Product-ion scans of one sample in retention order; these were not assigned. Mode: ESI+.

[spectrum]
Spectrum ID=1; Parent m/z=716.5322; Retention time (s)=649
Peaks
m=117.0976 i=14
m=366.2515 i=13
m=389.2769 i=14
m=395.2766 i=14
m=409.2910 i=12
m=424.2976 i=14
m=424.7985 i=14
m=447.3211 i=17
m=511.3635 i=15
m=667.4950 i=19
m=667.8305 i=34
m=668.1617 i=33
m=709.5156 i=14
m=716.5322 i=1000

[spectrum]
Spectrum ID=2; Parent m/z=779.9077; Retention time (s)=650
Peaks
m=438.3135 i=43
m=475.3212 i=36
m=510.3578 i=42
m=667.4908 i=43
m=667.8315 i=50
m=668.4929 i=37
m=716.1976 i=45
m=716.5325 i=39
m=716.8618 i=41
m=730.8737 i=83
m=731.2091 i=171
m=731.5432 i=142
m=731.8790 i=53
m=779.9072 i=1000

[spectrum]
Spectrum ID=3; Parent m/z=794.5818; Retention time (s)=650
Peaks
m=305.1737 i=32
m=541.3836 i=42
m=667.8192 i=57
m=682.5009 i=34
m=701.5195 i=35
m=701.8519 i=34
m=716.1970 i=65
m=716.5396 i=56
m=730.8738 i=51
m=731.1993 i=44
m=737.5530 i=31
m=745.8794 i=66
m=746.2207 i=47
m=794.5844 i=1000

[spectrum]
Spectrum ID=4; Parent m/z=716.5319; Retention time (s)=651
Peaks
m=395.2731 i=12
m=409.2939 i=11
m=424.2972 i=13
m=447.3198 i=11
m=453.3228 i=15
m=482.3398 i=13
m=505.3634 i=12
m=511.3650 i=10
m=667.4947 i=19
m=667.8263 i=20
m=668.1618 i=30
m=668.4956 i=15
m=709.5137 i=11
m=716.5327 i=1000

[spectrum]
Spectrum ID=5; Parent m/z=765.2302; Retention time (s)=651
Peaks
m=366.7614 i=37
m=541.3913 i=39
m=667.4945 i=41
m=716.1974 i=211
m=716.5272 i=210
m=716.6446 i=37
m=716.8622 i=152
m=717.2003 i=67
m=717.5270 i=49
m=717.8620 i=51
m=723.5377 i=39
m=745.5555 i=67
m=762.9025 i=45
m=765.2310 i=1000

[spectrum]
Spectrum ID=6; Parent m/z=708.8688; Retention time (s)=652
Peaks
m=117.0967 i=353
m=205.1553 i=368
m=366.2543 i=338
m=424.3005 i=468
m=447.3226 i=353
m=453.8216 i=361
m=467.3372 i=397
m=477.3402 i=325
m=482.3451 i=332
m=483.3499 i=435
m=511.3599 i=353
m=667.4958 i=738
m=667.8301 i=1000
m=686.8472 i=423

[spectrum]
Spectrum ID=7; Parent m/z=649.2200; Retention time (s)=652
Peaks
m=115.0808 i=84
m=117.0984 i=93
m=175.1460 i=81
m=381.2584 i=77
m=441.9732 i=70
m=447.3117 i=98
m=468.3228 i=73
m=526.8762 i=89
m=548.8968 i=81
m=561.4059 i=94
m=591.4319 i=95
m=592.4160 i=80
m=621.4550 i=68
m=649.2170 i=1000

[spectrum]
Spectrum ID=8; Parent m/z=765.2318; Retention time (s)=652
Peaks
m=197.1302 i=16
m=375.2625 i=17
m=409.2880 i=18
m=431.3011 i=16
m=438.8199 i=23
m=482.3502 i=19
m=667.4965 i=18
m=716.1980 i=78
m=716.5281 i=137
m=716.8647 i=134
m=717.1974 i=59
m=717.5296 i=26
m=762.5662 i=22
m=765.2324 i=1000

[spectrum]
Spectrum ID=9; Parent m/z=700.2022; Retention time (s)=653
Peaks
m=117.0971 i=698
m=373.2603 i=514
m=375.2563 i=593
m=389.2751 i=514
m=433.3022 i=589
m=438.3148 i=557
m=447.3237 i=1000
m=460.3301 i=934
m=467.3369 i=533
m=489.3524 i=522
m=505.3627 i=728
m=665.4905 i=674
m=679.5058 i=629
m=697.5077 i=563

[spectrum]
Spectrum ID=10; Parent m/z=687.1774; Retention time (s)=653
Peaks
m=117.0965 i=29
m=175.1433 i=39
m=389.2711 i=35
m=447.3178 i=36
m=467.3376 i=35
m=496.3591 i=38
m=505.3592 i=38
m=621.4550 i=38
m=667.4943 i=158
m=667.8312 i=145
m=668.1676 i=99
m=668.4981 i=34
m=685.4990 i=33
m=687.1779 i=1000

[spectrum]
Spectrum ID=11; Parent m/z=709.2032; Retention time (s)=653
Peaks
m=175.1431 i=485
m=328.2274 i=420
m=395.2778 i=548
m=438.3164 i=468
m=460.3280 i=523
m=460.8247 i=443
m=482.3415 i=800
m=667.4922 i=768
m=667.8273 i=1000
m=668.1675 i=411
m=686.8495 i=548
m=687.1865 i=570
m=687.5084 i=601
m=707.5109 i=513

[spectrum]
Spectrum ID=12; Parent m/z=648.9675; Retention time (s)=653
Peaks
m=115.0778 i=131
m=157.1251 i=107
m=284.0747 i=116
m=402.2801 i=255
m=461.3438 i=118
m=468.3173 i=144
m=491.8239 i=186
m=497.3416 i=173
m=519.3618 i=115
m=582.4979 i=126
m=607.4160 i=126
m=621.4399 i=118
m=638.0314 i=109
m=648.9659 i=1000

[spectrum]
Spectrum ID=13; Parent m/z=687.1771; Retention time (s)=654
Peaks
m=186.1364 i=21
m=313.2135 i=28
m=371.2605 i=22
m=409.2900 i=23
m=438.3124 i=27
m=447.3212 i=28
m=467.8304 i=23
m=505.3627 i=22
m=667.4887 i=59
m=667.8297 i=83
m=668.1617 i=30
m=679.5016 i=19
m=685.4913 i=20
m=687.1772 i=1000

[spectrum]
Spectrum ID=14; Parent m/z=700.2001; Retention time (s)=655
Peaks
m=375.2559 i=687
m=380.2675 i=959
m=433.3078 i=887
m=438.3153 i=1000
m=467.3391 i=858
m=467.8377 i=676
m=489.3488 i=685
m=491.3511 i=731
m=496.3564 i=785
m=505.3611 i=762
m=696.7484 i=779
m=697.0042 i=687
m=697.2542 i=822
m=697.5086 i=887

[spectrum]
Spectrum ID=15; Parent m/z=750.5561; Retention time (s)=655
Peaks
m=388.2624 i=24
m=438.3150 i=40
m=562.4005 i=31
m=621.4538 i=26
m=679.5107 i=25
m=701.5167 i=125
m=701.8563 i=175
m=702.1898 i=84
m=702.5226 i=60
m=702.8420 i=50
m=730.8627 i=56
m=731.1922 i=27
m=748.5609 i=24
m=750.5556 i=1000

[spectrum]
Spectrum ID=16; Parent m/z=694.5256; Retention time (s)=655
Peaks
m=373.2596 i=566
m=375.2537 i=754
m=380.2669 i=667
m=389.2751 i=800
m=402.2838 i=1000
m=409.2899 i=534
m=409.7928 i=560
m=433.3020 i=612
m=438.3138 i=597
m=447.3195 i=675
m=460.3237 i=573
m=525.3785 i=577
m=545.4119 i=505
m=692.8375 i=510

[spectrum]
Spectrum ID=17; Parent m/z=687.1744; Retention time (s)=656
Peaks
m=380.2654 i=21
m=389.2726 i=29
m=409.2906 i=32
m=438.3098 i=28
m=438.8212 i=19
m=447.3181 i=18
m=467.3330 i=18
m=496.3547 i=24
m=505.3654 i=19
m=563.4078 i=22
m=667.4900 i=16
m=679.4954 i=27
m=685.4897 i=25
m=687.1756 i=1000

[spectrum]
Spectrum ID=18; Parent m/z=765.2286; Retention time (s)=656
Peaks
m=186.1346 i=17
m=402.2809 i=15
m=417.2869 i=19
m=438.3072 i=17
m=467.3336 i=19
m=468.3333 i=21
m=475.3270 i=18
m=497.3460 i=19
m=497.8543 i=17
m=554.4025 i=25
m=716.1937 i=24
m=716.5278 i=33
m=716.8625 i=22
m=765.2286 i=1000

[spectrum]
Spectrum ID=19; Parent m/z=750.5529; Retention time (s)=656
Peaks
m=115.0832 i=20
m=117.0977 i=19
m=380.2715 i=19
m=417.2890 i=20
m=438.3200 i=34
m=446.3117 i=21
m=467.3377 i=24
m=504.3548 i=20
m=505.3587 i=28
m=701.5137 i=72
m=701.8511 i=102
m=702.1829 i=63
m=702.5154 i=55
m=750.5523 i=1000

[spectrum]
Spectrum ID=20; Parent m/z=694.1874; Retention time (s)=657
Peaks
m=117.0970 i=909
m=233.1857 i=761
m=371.2625 i=485
m=373.2563 i=593
m=380.2649 i=536
m=389.2716 i=782
m=409.2905 i=568
m=409.7900 i=648
m=431.3024 i=913
m=433.3026 i=1000
m=438.8159 i=614
m=460.3226 i=742
m=491.3381 i=464
m=496.3534 i=680

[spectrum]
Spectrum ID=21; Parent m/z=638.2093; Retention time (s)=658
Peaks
m=99.0854 i=115
m=259.1856 i=145
m=366.2595 i=131
m=396.2596 i=115
m=415.2922 i=112
m=431.3186 i=134
m=446.3209 i=115
m=505.3431 i=136
m=509.3611 i=112
m=511.3628 i=145
m=513.3653 i=115
m=590.7535 i=120
m=635.4270 i=124
m=638.2131 i=1000

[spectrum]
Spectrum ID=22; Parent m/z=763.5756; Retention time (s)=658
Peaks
m=389.2744 i=752
m=409.2880 i=646
m=410.2853 i=957
m=438.3092 i=739
m=439.2988 i=702
m=497.3514 i=1000
m=526.8738 i=625
m=687.1769 i=900
m=716.1939 i=676
m=716.5278 i=879
m=716.8622 i=987
m=759.9059 i=599
m=760.2181 i=789
m=760.5682 i=756

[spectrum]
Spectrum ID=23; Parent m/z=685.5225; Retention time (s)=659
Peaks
m=186.1347 i=403
m=313.2162 i=410
m=389.2728 i=713
m=409.2904 i=606
m=438.3112 i=1000
m=447.3183 i=752
m=467.3367 i=540
m=496.3567 i=818
m=505.3650 i=764
m=525.3796 i=453
m=563.4102 i=482
m=621.4509 i=558
m=679.4982 i=731
m=680.5020 i=395

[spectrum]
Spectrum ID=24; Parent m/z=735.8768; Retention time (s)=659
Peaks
m=117.0950 i=37
m=409.2958 i=24
m=447.3157 i=31
m=453.3132 i=24
m=482.3390 i=35
m=554.8975 i=30
m=667.4926 i=24
m=686.8445 i=117
m=687.1740 i=136
m=687.5068 i=161
m=687.8429 i=75
m=688.1782 i=31
m=716.2001 i=47
m=735.8752 i=1000

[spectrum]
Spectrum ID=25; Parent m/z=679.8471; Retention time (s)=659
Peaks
m=117.0960 i=440
m=380.2673 i=572
m=380.7684 i=413
m=409.2914 i=856
m=409.7943 i=526
m=438.3110 i=744
m=447.3209 i=794
m=467.3318 i=1000
m=467.8362 i=414
m=496.3573 i=605
m=496.8587 i=390
m=505.3667 i=637
m=525.3832 i=427
m=621.4543 i=412

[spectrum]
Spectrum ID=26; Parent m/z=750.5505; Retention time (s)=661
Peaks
m=117.0961 i=14
m=313.2147 i=14
m=409.7960 i=14
m=446.3133 i=16
m=446.8289 i=13
m=467.3372 i=13
m=504.3575 i=18
m=533.3770 i=16
m=686.8369 i=18
m=687.1668 i=17
m=701.8458 i=18
m=702.1880 i=24
m=702.5165 i=17
m=750.5510 i=1000

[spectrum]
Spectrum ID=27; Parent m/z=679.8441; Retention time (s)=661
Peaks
m=117.0961 i=607
m=186.1328 i=595
m=380.2685 i=758
m=380.7679 i=632
m=389.2734 i=700
m=409.2864 i=989
m=409.7894 i=623
m=438.3091 i=704
m=438.8152 i=533
m=447.3169 i=738
m=467.3315 i=1000
m=467.8350 i=459
m=496.3569 i=685
m=525.8833 i=437

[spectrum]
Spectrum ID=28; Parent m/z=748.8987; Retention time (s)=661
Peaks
m=417.2852 i=526
m=446.3110 i=256
m=446.8125 i=280
m=475.8339 i=269
m=504.3578 i=310
m=505.3601 i=311
m=621.4473 i=347
m=687.1683 i=295
m=701.5154 i=863
m=701.8450 i=1000
m=702.1817 i=703
m=702.5258 i=307
m=737.5414 i=341
m=745.2122 i=313

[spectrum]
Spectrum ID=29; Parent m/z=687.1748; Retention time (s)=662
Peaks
m=389.2726 i=16
m=409.2888 i=15
m=438.3122 i=18
m=447.3198 i=12
m=467.3352 i=11
m=496.3573 i=14
m=505.3625 i=9
m=525.3832 i=10
m=554.9036 i=9
m=563.4068 i=11
m=621.4525 i=11
m=679.4988 i=21
m=685.4915 i=9
m=687.1755 i=1000

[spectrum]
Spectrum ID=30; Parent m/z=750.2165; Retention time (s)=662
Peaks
m=359.2457 i=19
m=388.2702 i=22
m=446.3069 i=20
m=453.3158 i=18
m=467.3410 i=19
m=533.3737 i=18
m=583.4220 i=22
m=621.4526 i=18
m=686.8365 i=18
m=701.5163 i=25
m=701.8485 i=30
m=702.1914 i=25
m=702.5153 i=24
m=750.2169 i=1000

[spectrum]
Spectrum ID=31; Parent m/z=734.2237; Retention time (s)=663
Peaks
m=117.0968 i=171
m=380.2674 i=186
m=424.2923 i=137
m=431.3034 i=142
m=453.3165 i=126
m=467.3396 i=180
m=482.3394 i=126
m=563.4098 i=139
m=651.4692 i=150
m=686.8389 i=909
m=687.1729 i=1000
m=687.5098 i=894
m=687.8413 i=409
m=731.2112 i=141

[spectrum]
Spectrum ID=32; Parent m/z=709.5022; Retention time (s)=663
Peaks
m=674.4755 i=51
m=674.7336 i=65
m=686.8397 i=921
m=687.1729 i=1000
m=687.5087 i=691
m=687.8448 i=339
m=688.1758 i=240
m=688.5070 i=62
m=705.8477 i=52
m=706.1802 i=102
m=706.5276 i=107
m=706.8567 i=81
m=707.5132 i=48
m=707.7439 i=101

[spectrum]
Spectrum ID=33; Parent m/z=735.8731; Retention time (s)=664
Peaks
m=175.1420 i=14
m=366.2486 i=14
m=389.2768 i=13
m=424.2933 i=27
m=447.3132 i=14
m=505.3572 i=16
m=651.4601 i=16
m=686.8379 i=42
m=687.1726 i=53
m=687.5072 i=51
m=687.8406 i=33
m=723.5227 i=13
m=733.5212 i=17
m=735.8742 i=1000

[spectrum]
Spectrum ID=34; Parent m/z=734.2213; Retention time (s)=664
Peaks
m=380.2666 i=147
m=389.2734 i=185
m=424.2926 i=241
m=438.3117 i=249
m=447.3155 i=125
m=453.8200 i=138
m=482.3384 i=199
m=496.3587 i=159
m=651.4666 i=148
m=686.8361 i=943
m=687.1704 i=1000
m=687.5046 i=682
m=687.8387 i=328
m=709.5130 i=118

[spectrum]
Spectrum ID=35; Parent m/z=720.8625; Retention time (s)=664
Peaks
m=117.0981 i=28
m=402.2830 i=34
m=431.3001 i=24
m=489.3496 i=32
m=518.3819 i=41
m=563.4044 i=34
m=621.4561 i=48
m=685.9821 i=26
m=701.5062 i=47
m=701.8462 i=60
m=717.5257 i=26
m=718.5071 i=38
m=718.7676 i=33
m=720.8618 i=1000

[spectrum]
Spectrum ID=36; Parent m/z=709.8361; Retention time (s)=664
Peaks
m=674.7223 i=52
m=686.1698 i=55
m=686.8389 i=758
m=687.1693 i=1000
m=687.5062 i=557
m=687.8402 i=300
m=688.1751 i=104
m=706.1826 i=198
m=706.5223 i=168
m=706.8529 i=227
m=707.1918 i=55
m=707.5145 i=126
m=707.7402 i=60
m=708.0095 i=55

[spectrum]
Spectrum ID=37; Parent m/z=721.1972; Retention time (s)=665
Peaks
m=117.0971 i=31
m=313.2138 i=21
m=433.2997 i=23
m=438.3163 i=20
m=447.3174 i=25
m=460.3213 i=27
m=496.3549 i=23
m=518.3591 i=25
m=518.3852 i=19
m=563.4069 i=23
m=621.4493 i=19
m=701.8380 i=29
m=702.1901 i=21
m=721.1979 i=1000

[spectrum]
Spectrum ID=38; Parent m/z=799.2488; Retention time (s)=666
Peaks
m=432.2953 i=53
m=447.3212 i=73
m=686.8381 i=153
m=687.1693 i=56
m=687.5082 i=58
m=722.2034 i=51
m=735.8680 i=48
m=736.1862 i=57
m=750.2197 i=62
m=750.5479 i=151
m=750.8790 i=207
m=751.2272 i=61
m=781.5759 i=52
m=799.2496 i=1000

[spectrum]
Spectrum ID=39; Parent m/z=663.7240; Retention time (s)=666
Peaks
m=255.0766 i=76
m=424.2980 i=87
m=431.2894 i=92
m=431.7917 i=86
m=432.2932 i=85
m=438.3131 i=77
m=496.3663 i=85
m=518.3721 i=104
m=525.9194 i=79
m=535.3806 i=104
m=540.8870 i=76
m=585.8798 i=94
m=661.4890 i=86
m=663.7253 i=1000

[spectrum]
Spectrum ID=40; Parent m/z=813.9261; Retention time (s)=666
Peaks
m=338.2195 i=66
m=367.2357 i=67
m=432.3015 i=65
m=543.3726 i=78
m=563.4112 i=65
m=564.3931 i=77
m=686.8433 i=113
m=687.1679 i=126
m=687.5028 i=87
m=721.1896 i=80
m=721.5320 i=182
m=735.5267 i=87
m=765.2243 i=94
m=813.9266 i=1000

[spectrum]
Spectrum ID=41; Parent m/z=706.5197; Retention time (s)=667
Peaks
m=108.0890 i=33
m=115.0813 i=39
m=186.1345 i=32
m=379.7647 i=32
m=526.3738 i=37
m=554.9107 i=32
m=674.7357 i=32
m=679.4977 i=40
m=686.8385 i=257
m=687.1719 i=229
m=687.5083 i=195
m=687.8389 i=64
m=688.1741 i=40
m=706.5209 i=1000

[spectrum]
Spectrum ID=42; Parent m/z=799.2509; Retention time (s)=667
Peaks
m=380.2711 i=42
m=409.2819 i=30
m=461.3274 i=37
m=519.3530 i=35
m=686.8313 i=98
m=687.1717 i=31
m=687.5020 i=34
m=706.2108 i=35
m=720.8444 i=38
m=721.5543 i=31
m=735.8658 i=34
m=750.5449 i=88
m=750.8940 i=42
m=799.2537 i=1000

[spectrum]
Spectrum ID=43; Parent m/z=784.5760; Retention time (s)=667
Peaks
m=89.0636 i=39
m=157.1290 i=59
m=364.7494 i=37
m=417.2831 i=54
m=424.3055 i=35
m=439.2993 i=36
m=475.3290 i=33
m=482.3393 i=38
m=496.3533 i=47
m=735.5407 i=141
m=735.8700 i=201
m=736.2064 i=134
m=736.5391 i=130
m=784.5752 i=1000

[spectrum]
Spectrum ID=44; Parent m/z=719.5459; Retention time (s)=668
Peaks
m=186.1358 i=688
m=215.1559 i=710
m=351.2488 i=1000
m=380.2666 i=862
m=409.2921 i=664
m=409.7869 i=810
m=433.3033 i=951
m=438.3141 i=734
m=447.3189 i=821
m=460.3245 i=859
m=489.3526 i=911
m=505.3576 i=740
m=525.8727 i=748
m=679.4951 i=618

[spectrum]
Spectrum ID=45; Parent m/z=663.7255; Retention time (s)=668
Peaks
m=158.9710 i=98
m=352.2381 i=124
m=380.2573 i=88
m=388.2595 i=164
m=425.3659 i=105
m=452.3369 i=89
m=482.8284 i=108
m=496.3471 i=109
m=509.3131 i=99
m=554.8993 i=90
m=576.9326 i=115
m=643.4445 i=121
m=661.5142 i=114
m=663.7282 i=1000

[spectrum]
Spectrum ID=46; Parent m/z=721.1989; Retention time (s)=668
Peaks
m=175.1432 i=13
m=380.7668 i=15
m=402.2810 i=18
m=409.2891 i=13
m=409.7895 i=17
m=431.8073 i=13
m=438.3143 i=17
m=447.3185 i=15
m=467.3343 i=20
m=489.3433 i=16
m=518.3643 i=17
m=525.3825 i=14
m=621.4519 i=18
m=721.1988 i=1000

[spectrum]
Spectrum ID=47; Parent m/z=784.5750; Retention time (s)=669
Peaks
m=157.1309 i=39
m=446.3018 i=28
m=447.3220 i=31
m=467.8394 i=28
m=497.3459 i=36
m=720.8632 i=28
m=735.5391 i=67
m=735.8745 i=96
m=736.0703 i=28
m=736.2102 i=93
m=736.5403 i=34
m=736.8740 i=52
m=737.5439 i=26
m=784.5759 i=1000

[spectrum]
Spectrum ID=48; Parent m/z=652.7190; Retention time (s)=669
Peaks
m=81.0335 i=93
m=148.9862 i=80
m=342.2396 i=81
m=350.2147 i=80
m=420.1498 i=84
m=424.3411 i=81
m=447.3274 i=91
m=459.3142 i=86
m=464.3169 i=127
m=482.3386 i=130
m=562.8978 i=97
m=569.4009 i=99
m=591.4082 i=100
m=652.7200 i=1000

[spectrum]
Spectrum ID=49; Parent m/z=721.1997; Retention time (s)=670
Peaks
m=117.0966 i=14
m=402.2804 i=14
m=409.2932 i=12
m=431.3039 i=18
m=433.3033 i=13
m=438.3074 i=14
m=447.3179 i=17
m=460.3229 i=12
m=467.3336 i=18
m=489.3497 i=12
m=505.3630 i=14
m=607.4406 i=12
m=621.4584 i=15
m=721.1995 i=1000

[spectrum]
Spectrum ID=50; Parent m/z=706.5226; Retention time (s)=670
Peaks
m=186.1344 i=17
m=389.2753 i=18
m=409.2913 i=25
m=438.3101 i=23
m=467.3344 i=29
m=496.3542 i=28
m=505.3637 i=25
m=525.3785 i=24
m=554.3976 i=18
m=679.4996 i=22
m=686.8394 i=36
m=687.1761 i=34
m=687.5066 i=18
m=706.5222 i=1000

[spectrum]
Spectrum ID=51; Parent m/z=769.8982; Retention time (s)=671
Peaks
m=372.2673 i=25
m=477.3383 i=29
m=496.3587 i=24
m=621.4513 i=36
m=706.5132 i=28
m=720.8652 i=116
m=721.1931 i=151
m=721.5283 i=111
m=721.8618 i=83
m=722.1967 i=39
m=722.5314 i=29
m=750.2189 i=34
m=767.5383 i=26
m=769.8983 i=1000

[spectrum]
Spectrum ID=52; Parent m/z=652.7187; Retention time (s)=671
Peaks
m=49.9528 i=46
m=148.9911 i=77
m=337.2381 i=45
m=373.2541 i=49
m=380.7614 i=82
m=389.8379 i=53
m=431.2980 i=45
m=459.9922 i=52
m=495.8628 i=50
m=518.3754 i=52
m=533.3779 i=61
m=533.8743 i=55
m=607.4362 i=48
m=652.7211 i=1000

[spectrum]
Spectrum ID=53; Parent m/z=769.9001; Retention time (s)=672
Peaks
m=186.1349 i=23
m=417.2857 i=26
m=446.3099 i=27
m=504.3523 i=29
m=591.4201 i=27
m=706.1899 i=27
m=706.8447 i=23
m=720.8612 i=80
m=721.2004 i=117
m=721.5304 i=82
m=721.8669 i=73
m=733.5493 i=25
m=750.2061 i=34
m=769.9006 i=1000

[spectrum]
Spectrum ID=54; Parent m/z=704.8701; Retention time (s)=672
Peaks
m=313.2168 i=566
m=351.2419 i=592
m=380.2674 i=719
m=389.2712 i=932
m=409.2928 i=684
m=438.3123 i=883
m=447.3178 i=858
m=467.3344 i=815
m=467.8351 i=666
m=496.3582 i=706
m=505.3622 i=887
m=563.4084 i=551
m=621.4525 i=689
m=679.4985 i=1000

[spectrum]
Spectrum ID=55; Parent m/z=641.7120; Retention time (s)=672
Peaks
m=319.1864 i=150
m=339.2309 i=96
m=345.2294 i=101
m=373.2537 i=99
m=405.2845 i=148
m=432.7990 i=103
m=437.2231 i=114
m=460.3282 i=104
m=468.8134 i=110
m=492.3559 i=99
m=525.3832 i=227
m=534.3615 i=111
m=555.4101 i=100
m=641.7153 i=1000

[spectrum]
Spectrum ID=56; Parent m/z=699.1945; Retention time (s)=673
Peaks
m=342.2432 i=390
m=371.2585 i=509
m=380.2671 i=442
m=389.2719 i=453
m=409.2891 i=982
m=438.3116 i=837
m=438.8127 i=416
m=447.3173 i=711
m=467.3351 i=1000
m=496.3557 i=574
m=505.3577 i=442
m=525.3819 i=436
m=525.8829 i=529
m=621.4531 i=396

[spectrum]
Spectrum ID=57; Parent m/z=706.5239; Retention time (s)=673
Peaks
m=380.2655 i=16
m=389.2716 i=16
m=409.2893 i=19
m=438.3115 i=26
m=438.8136 i=13
m=447.3186 i=23
m=467.3341 i=25
m=467.8377 i=20
m=496.3575 i=15
m=525.3821 i=16
m=563.4133 i=15
m=621.4543 i=19
m=679.5001 i=17
m=706.5237 i=1000

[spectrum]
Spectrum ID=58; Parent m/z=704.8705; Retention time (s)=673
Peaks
m=351.2456 i=670
m=380.2683 i=481
m=389.2716 i=617
m=409.2897 i=721
m=409.7889 i=450
m=438.3104 i=786
m=447.3166 i=488
m=467.3346 i=1000
m=496.3571 i=826
m=496.8587 i=512
m=505.3626 i=861
m=563.4073 i=535
m=621.4493 i=586
m=679.5015 i=446

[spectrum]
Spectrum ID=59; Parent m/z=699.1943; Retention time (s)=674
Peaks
m=117.0980 i=327
m=351.2452 i=366
m=380.2638 i=448
m=380.7693 i=307
m=389.2720 i=587
m=409.2900 i=1000
m=438.3156 i=974
m=438.8114 i=406
m=447.3182 i=627
m=467.3307 i=466
m=467.8333 i=338
m=496.8584 i=348
m=505.3652 i=315
m=554.4044 i=366

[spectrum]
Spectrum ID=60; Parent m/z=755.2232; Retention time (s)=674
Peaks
m=117.0946 i=36
m=410.2947 i=32
m=419.2857 i=32
m=454.8225 i=33
m=460.8201 i=36
m=482.3460 i=52
m=706.1884 i=158
m=706.5182 i=268
m=706.8602 i=216
m=707.1923 i=127
m=707.5279 i=57
m=735.5395 i=50
m=750.1257 i=33
m=755.2220 i=1000

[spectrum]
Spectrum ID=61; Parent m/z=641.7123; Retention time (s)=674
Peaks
m=194.1365 i=145
m=206.1472 i=118
m=327.2418 i=128
m=377.2552 i=121
m=390.2465 i=142
m=455.3017 i=116
m=466.3300 i=148
m=476.3332 i=119
m=569.4122 i=119
m=628.4543 i=130
m=634.4534 i=143
m=637.9684 i=166
m=639.4440 i=122
m=641.7130 i=1000

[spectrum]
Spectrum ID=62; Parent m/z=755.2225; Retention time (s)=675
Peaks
m=424.2961 i=52
m=477.3272 i=26
m=482.3402 i=52
m=505.3520 i=34
m=554.4023 i=29
m=569.4077 i=25
m=706.1881 i=181
m=706.5223 i=190
m=706.8555 i=238
m=707.1893 i=97
m=707.5239 i=28
m=707.8561 i=34
m=736.2007 i=30
m=755.2240 i=1000

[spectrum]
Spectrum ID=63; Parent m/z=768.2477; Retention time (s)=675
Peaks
m=99.0846 i=173
m=417.2859 i=276
m=431.3041 i=168
m=446.3078 i=244
m=482.3501 i=244
m=489.3522 i=173
m=533.3754 i=227
m=591.4202 i=196
m=720.8605 i=559
m=721.1974 i=1000
m=721.5347 i=519
m=721.8701 i=326
m=764.8934 i=214
m=765.2271 i=202

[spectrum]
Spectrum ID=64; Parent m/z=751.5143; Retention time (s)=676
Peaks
m=117.0978 i=78
m=230.1610 i=82
m=366.2522 i=92
m=380.2675 i=61
m=424.3063 i=75
m=453.3054 i=70
m=482.3368 i=129
m=511.3674 i=65
m=706.1870 i=1000
m=706.5258 i=685
m=706.8556 i=440
m=707.1919 i=236
m=707.5293 i=96
m=707.8627 i=74

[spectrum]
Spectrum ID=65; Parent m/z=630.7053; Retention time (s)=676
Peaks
m=158.9731 i=165
m=163.0047 i=196
m=165.1078 i=140
m=230.1601 i=133
m=344.2404 i=172
m=397.2686 i=163
m=402.2650 i=140
m=403.2784 i=133
m=424.3012 i=158
m=475.3232 i=135
m=487.8878 i=135
m=496.3489 i=239
m=533.8752 i=162
m=630.7098 i=1000

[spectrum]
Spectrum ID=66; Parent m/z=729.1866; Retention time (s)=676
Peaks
m=99.0850 i=62
m=221.0173 i=57
m=380.2727 i=46
m=686.8456 i=85
m=705.8572 i=47
m=706.1868 i=855
m=706.5221 i=945
m=706.8574 i=1000
m=707.1916 i=333
m=707.5262 i=256
m=707.8518 i=86
m=725.5342 i=58
m=726.1969 i=57
m=726.5344 i=63

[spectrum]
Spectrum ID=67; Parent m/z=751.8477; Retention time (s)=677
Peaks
m=313.2151 i=88
m=380.2650 i=86
m=395.7776 i=80
m=409.7890 i=109
m=482.3394 i=89
m=679.4951 i=89
m=706.1880 i=737
m=706.5217 i=1000
m=706.8543 i=773
m=707.1896 i=307
m=707.5211 i=101
m=708.1777 i=83
m=737.5411 i=87
m=750.2182 i=160

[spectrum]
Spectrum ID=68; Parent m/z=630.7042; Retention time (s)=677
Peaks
m=282.8376 i=112
m=289.1547 i=131
m=330.2181 i=128
m=347.2265 i=164
m=374.2480 i=111
m=380.3347 i=129
m=387.2696 i=136
m=389.2689 i=141
m=397.2678 i=119
m=426.2888 i=128
m=475.8340 i=136
m=570.9688 i=139
m=606.4174 i=112
m=630.7031 i=1000

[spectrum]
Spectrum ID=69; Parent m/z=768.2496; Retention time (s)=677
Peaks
m=380.2676 i=217
m=388.2575 i=205
m=446.3159 i=185
m=475.8394 i=184
m=561.3865 i=198
m=563.4117 i=188
m=591.9228 i=175
m=706.1760 i=214
m=720.8650 i=709
m=721.2007 i=1000
m=721.5338 i=567
m=721.8702 i=318
m=764.5533 i=180
m=764.8821 i=213

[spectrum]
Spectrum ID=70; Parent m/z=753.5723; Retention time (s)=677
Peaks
m=389.2722 i=117
m=419.2870 i=90
m=453.3182 i=97
m=467.3367 i=90
m=496.3559 i=88
m=511.3619 i=134
m=569.9111 i=87
m=627.4499 i=88
m=706.1873 i=1000
m=706.5241 i=956
m=706.8585 i=745
m=707.1910 i=412
m=707.5228 i=222
m=751.2194 i=100

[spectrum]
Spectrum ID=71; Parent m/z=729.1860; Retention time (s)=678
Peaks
m=158.9773 i=56
m=380.2544 i=53
m=706.1851 i=1000
m=706.5206 i=861
m=706.7802 i=49
m=706.8553 i=766
m=707.1914 i=344
m=707.5244 i=151
m=707.8506 i=63
m=724.8676 i=48
m=725.5291 i=146
m=725.8679 i=97
m=726.1976 i=101
m=726.5376 i=93

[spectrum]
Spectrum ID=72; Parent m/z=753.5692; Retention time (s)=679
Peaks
m=186.1384 i=103
m=380.2656 i=99
m=409.2899 i=93
m=453.3174 i=141
m=482.3357 i=110
m=496.3575 i=94
m=511.3639 i=106
m=621.4536 i=93
m=679.4901 i=118
m=706.1864 i=859
m=706.5212 i=1000
m=706.8533 i=993
m=707.1900 i=462
m=707.5273 i=102

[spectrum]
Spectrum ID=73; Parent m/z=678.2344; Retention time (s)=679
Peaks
m=201.1397 i=193
m=361.2431 i=220
m=373.2535 i=269
m=396.7566 i=235
m=404.7598 i=220
m=427.1714 i=289
m=441.3015 i=215
m=461.3018 i=230
m=489.3518 i=289
m=524.3441 i=193
m=569.4066 i=279
m=642.2126 i=198
m=672.1516 i=217
m=678.2372 i=1000

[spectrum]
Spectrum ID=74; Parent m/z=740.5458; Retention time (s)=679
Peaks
m=157.1089 i=59
m=233.1967 i=43
m=373.2569 i=47
m=431.3085 i=62
m=433.3079 i=70
m=460.3543 i=48
m=489.3503 i=44
m=525.3811 i=47
m=700.4933 i=51
m=720.8674 i=177
m=721.1944 i=113
m=721.5286 i=69
m=721.8690 i=49
m=740.5457 i=1000

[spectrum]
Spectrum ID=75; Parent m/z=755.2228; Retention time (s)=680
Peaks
m=117.0956 i=24
m=371.2601 i=21
m=380.2666 i=20
m=389.2715 i=34
m=424.2913 i=26
m=447.3208 i=21
m=482.3335 i=21
m=482.8430 i=20
m=525.3741 i=24
m=706.1878 i=84
m=706.5200 i=86
m=706.8553 i=73
m=707.1894 i=32
m=755.2230 i=1000

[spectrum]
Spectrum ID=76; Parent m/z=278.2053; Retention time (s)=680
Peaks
m=91.0583 i=218
m=105.0753 i=461
m=117.0755 i=630
m=141.0746 i=255
m=178.0866 i=408
m=179.0950 i=476
m=191.0962 i=1000
m=192.1035 i=235
m=203.0981 i=428
m=204.1024 i=389
m=205.1125 i=541
m=218.1205 i=770
m=233.1433 i=818
m=278.2057 i=376

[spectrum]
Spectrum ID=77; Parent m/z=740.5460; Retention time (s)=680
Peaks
m=117.0955 i=28
m=197.1251 i=28
m=233.1886 i=30
m=313.2184 i=28
m=409.2874 i=33
m=432.3156 i=29
m=467.8356 i=43
m=679.4982 i=41
m=687.1599 i=30
m=689.4990 i=31
m=720.8630 i=33
m=721.1885 i=45
m=737.5386 i=31
m=740.5455 i=1000

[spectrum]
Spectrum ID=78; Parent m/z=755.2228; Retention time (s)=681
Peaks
m=395.2744 i=21
m=409.2915 i=20
m=438.3075 i=18
m=453.3229 i=28
m=482.3428 i=18
m=496.3593 i=18
m=651.4614 i=17
m=706.1866 i=52
m=706.5168 i=63
m=706.8570 i=37
m=707.1924 i=38
m=707.5251 i=17
m=737.5443 i=17
m=755.2230 i=1000

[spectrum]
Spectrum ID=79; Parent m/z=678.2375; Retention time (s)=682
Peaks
m=145.1024 i=84
m=175.1383 i=81
m=177.1223 i=124
m=364.2323 i=76
m=368.9139 i=77
m=424.8033 i=90
m=447.3033 i=92
m=461.3181 i=112
m=498.8365 i=93
m=512.3687 i=97
m=523.3332 i=98
m=606.4552 i=86
m=675.4886 i=105
m=678.2374 i=1000

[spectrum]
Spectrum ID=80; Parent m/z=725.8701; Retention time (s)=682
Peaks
m=389.2760 i=62
m=439.3044 i=53
m=496.8568 i=72
m=505.3685 i=64
m=554.4092 i=86
m=689.2362 i=82
m=706.1894 i=426
m=706.5212 i=395
m=706.8567 i=312
m=707.1817 i=206
m=721.8502 i=58
m=722.1879 i=74
m=722.5134 i=88
m=725.8689 i=1000

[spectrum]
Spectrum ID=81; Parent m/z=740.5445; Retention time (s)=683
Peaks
m=99.0831 i=19
m=186.1332 i=25
m=373.2588 i=19
m=373.7605 i=17
m=375.2490 i=18
m=409.2898 i=18
m=431.3017 i=19
m=460.3211 i=29
m=467.3335 i=27
m=467.8383 i=20
m=489.8466 i=30
m=525.8708 i=17
m=737.5362 i=24
m=740.5449 i=1000

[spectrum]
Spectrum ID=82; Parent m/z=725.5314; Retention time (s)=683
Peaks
m=371.2619 i=46
m=387.2533 i=38
m=438.3163 i=48
m=447.3126 i=37
m=467.3412 i=52
m=621.4515 i=57
m=706.1820 i=298
m=706.5167 i=142
m=706.8559 i=119
m=707.1987 i=63
m=721.8622 i=77
m=722.2139 i=55
m=722.5038 i=58
m=725.5326 i=1000

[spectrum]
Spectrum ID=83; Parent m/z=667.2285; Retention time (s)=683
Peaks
m=305.1680 i=90
m=377.9373 i=90
m=468.3296 i=96
m=477.3166 i=109
m=497.3407 i=112
m=511.3607 i=188
m=512.8616 i=101
m=519.7051 i=93
m=570.4730 i=92
m=646.8287 i=103
m=653.4413 i=95
m=663.7171 i=134
m=663.8418 i=91
m=667.2263 i=1000

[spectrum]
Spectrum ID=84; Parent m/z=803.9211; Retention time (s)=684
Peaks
m=177.1221 i=51
m=409.2848 i=84
m=555.3676 i=65
m=642.4526 i=73
m=706.1848 i=71
m=706.8505 i=141
m=723.5357 i=53
m=740.2184 i=54
m=754.8876 i=103
m=755.2213 i=153
m=755.5508 i=371
m=755.8893 i=156
m=756.2196 i=65
m=803.9218 i=1000

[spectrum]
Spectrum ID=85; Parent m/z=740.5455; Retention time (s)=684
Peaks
m=117.0958 i=25
m=175.1432 i=23
m=380.2595 i=21
m=402.2808 i=36
m=409.2891 i=25
m=431.2993 i=21
m=438.3116 i=23
m=467.8398 i=23
m=489.3463 i=34
m=496.8559 i=22
m=505.3576 i=25
m=723.5309 i=22
m=737.5341 i=29
m=740.5458 i=1000

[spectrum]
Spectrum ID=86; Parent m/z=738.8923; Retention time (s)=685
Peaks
m=179.1264 i=660
m=402.2749 i=794
m=409.2867 i=654
m=431.3029 i=663
m=431.8032 i=692
m=438.3118 i=770
m=460.8279 i=594
m=467.3319 i=594
m=518.8776 i=588
m=525.3761 i=636
m=547.3979 i=570
m=554.9003 i=582
m=735.8650 i=567
m=737.0271 i=1000

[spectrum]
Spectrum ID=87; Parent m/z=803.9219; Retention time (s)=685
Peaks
m=243.1740 i=69
m=424.2915 i=52
m=497.3418 i=52
m=505.3522 i=60
m=555.3822 i=59
m=706.8541 i=54
m=737.5526 i=52
m=740.1926 i=83
m=754.8813 i=159
m=755.2261 i=141
m=755.5500 i=177
m=755.8880 i=117
m=756.5646 i=53
m=803.9219 i=1000

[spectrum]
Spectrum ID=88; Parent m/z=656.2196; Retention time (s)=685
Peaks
m=148.9924 i=121
m=158.9780 i=109
m=388.7697 i=98
m=393.3733 i=99
m=401.2668 i=104
m=419.2854 i=101
m=432.3012 i=115
m=497.8464 i=194
m=526.3796 i=123
m=561.3882 i=113
m=577.8993 i=122
m=630.4512 i=118
m=652.7073 i=177
m=656.2215 i=1000

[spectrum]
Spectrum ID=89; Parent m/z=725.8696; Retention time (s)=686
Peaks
m=117.0972 i=34
m=380.2611 i=34
m=409.7870 i=27
m=438.3095 i=29
m=447.3168 i=36
m=467.3346 i=23
m=496.3554 i=37
m=505.3589 i=28
m=525.3757 i=34
m=679.5018 i=25
m=706.1842 i=47
m=706.5222 i=49
m=706.8570 i=26
m=725.8685 i=1000

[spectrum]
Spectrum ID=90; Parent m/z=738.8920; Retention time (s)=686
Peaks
m=175.1426 i=787
m=335.2259 i=715
m=402.2817 i=781
m=409.2870 i=821
m=431.3005 i=709
m=433.3031 i=888
m=438.3153 i=726
m=447.3176 i=686
m=460.8250 i=628
m=496.3545 i=908
m=576.4143 i=1000
m=605.4385 i=770
m=736.7786 i=620
m=737.0250 i=671

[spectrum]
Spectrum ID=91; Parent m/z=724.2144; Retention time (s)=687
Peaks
m=157.1132 i=772
m=186.1337 i=676
m=380.2638 i=880
m=389.2728 i=982
m=438.3109 i=823
m=447.3147 i=757
m=467.3349 i=631
m=496.3561 i=1000
m=496.8630 i=646
m=563.4102 i=721
m=621.4502 i=967
m=679.5012 i=901
m=721.1997 i=862
m=721.5334 i=625

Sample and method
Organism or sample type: Mus musculus
Acquired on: maXis
Study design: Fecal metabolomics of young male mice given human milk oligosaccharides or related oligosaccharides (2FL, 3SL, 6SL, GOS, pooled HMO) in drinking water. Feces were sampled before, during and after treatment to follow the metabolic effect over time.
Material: feces
Time: day of treatment: d4
Treatment: GOS in drinking water
Treatment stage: Treatment
Method: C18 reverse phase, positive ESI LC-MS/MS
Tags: Metabolomics
MassIVE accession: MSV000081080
